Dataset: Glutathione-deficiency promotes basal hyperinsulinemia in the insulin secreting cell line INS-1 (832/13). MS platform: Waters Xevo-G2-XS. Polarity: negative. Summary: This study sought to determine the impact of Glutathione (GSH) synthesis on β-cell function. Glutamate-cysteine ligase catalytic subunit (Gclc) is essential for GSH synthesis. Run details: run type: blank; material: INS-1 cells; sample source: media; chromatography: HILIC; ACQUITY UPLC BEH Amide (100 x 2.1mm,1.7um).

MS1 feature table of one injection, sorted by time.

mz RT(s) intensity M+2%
750.377 44 2.5e4 -
575.380 44 2.0e4 -
672.379 44 1.9e4 -
557.238 44 1.4e4 -
386.213 44 1.1e4 -
329.231 44 9.8e3 -
669.455 44 9.7e3 -
443.296 44 9.4e3 -
437.323 44 9.1e3 -
356.240 44 9.1e3 -
335.220 44 8.4e3 -
352.214 44 7.3e3 -
425.362 44 7.1e3 -
453.219 44 6.0e3 -
467.408 44 5.8e3 -
582.295 44 5.6e3 -
528.269 44 5.4e3 -
155.105 44 4.1e3 -
577.391 45 2.0e4 -
390.222 45 1.6e4 -
600.310 45 1.4e4 -
173.117 45 1.2e4 -
452.220 45 1.1e4 -
551.379 45 1.0e4 -
502.196 45 1.0e4 -
395.244 45 9.9e3 -
952.696 45 7.0e3 -
617.312 45 6.9e3 -
299.107 45 3.1e4 -
794.566 45 1.1e4 -
169.047 45 1.1e4 -
790.542 45 8.7e3 -
852.576 45 6.5e3 -
902.683 45 6.2e3 -
96.959 45 5.9e3 -
770.572 45 5.0e3 -
840.578 45 4.7e3 -
768.555 45 4.3e3 -
776.540 45 4.2e3 -
866.596 45 4.1e3 -
806.573 45 4.0e3 -
744.550 45 9.8e3 -
742.536 45 5.2e3 -
699.492 45 4.8e3 -
802.565 45 4.4e3 -
321.086 45 3.4e3 -
261.077 45 1.6e4 -
467.131 45 9.3e3 -
183.100 45 4.9e3 -
716.525 45 3.6e3 -
158.060 46 1.6e4 -
174.954 46 4.9e3 -
155.945 46 5.8e3 -
173.956 46 5.4e3 -
215.072 46 3.1e3 -
176.930 46 3.0e3 -
119.015 47 2.8e4 -
233.923 47 6.3e3 -
339.054 47 5.7e3 -
95.978 47 5.7e3 -
134.046 47 4.8e3 -
178.982 47 7.7e3 -
314.873 47 4.3e3 -
115.074 47 3.7e3 -
421.002 47 2.9e3 -
256.962 47 1.7e4 -
399.021 47 5.6e3 -
221.031 47 4.0e3 -
254.905 48 1.0e4 -
201.112 48 5.1e3 -
234.923 48 4.6e3 -
381.228 48 3.2e3 -
129.090 48 3.7e4 -
257.960 48 3.1e3 -
255.395 48 9.9e3 -
283.435 49 9.0e3 -
226.110 49 5.7e3 -
298.156 49 3.1e3 -
143.382 49 2.1e4 -
295.187 49 1.2e4 -
340.202 49 1.1e4 -
561.487 50 3.0e3 -
237.093 50 7.8e3 -
450.360 50 5.2e3 -
312.171 50 8.8e3 -
351.250 50 8.1e3 -
269.249 50 7.8e3 -
327.181 50 5.9e3 -
285.272 50 5.2e3 -
234.923 50 3.8e3 -
253.139 51 8.2e3 -
241.216 51 4.7e3 -
365.266 51 6.8e3 -
353.201 51 3.2e3 -
249.112 52 1.4e4 -
141.016 52 4.2e3 -
234.920 52 3.7e3 -
534.452 52 3.5e3 -
256.962 53 1.5e4 -
135.044 53 8.6e3 -
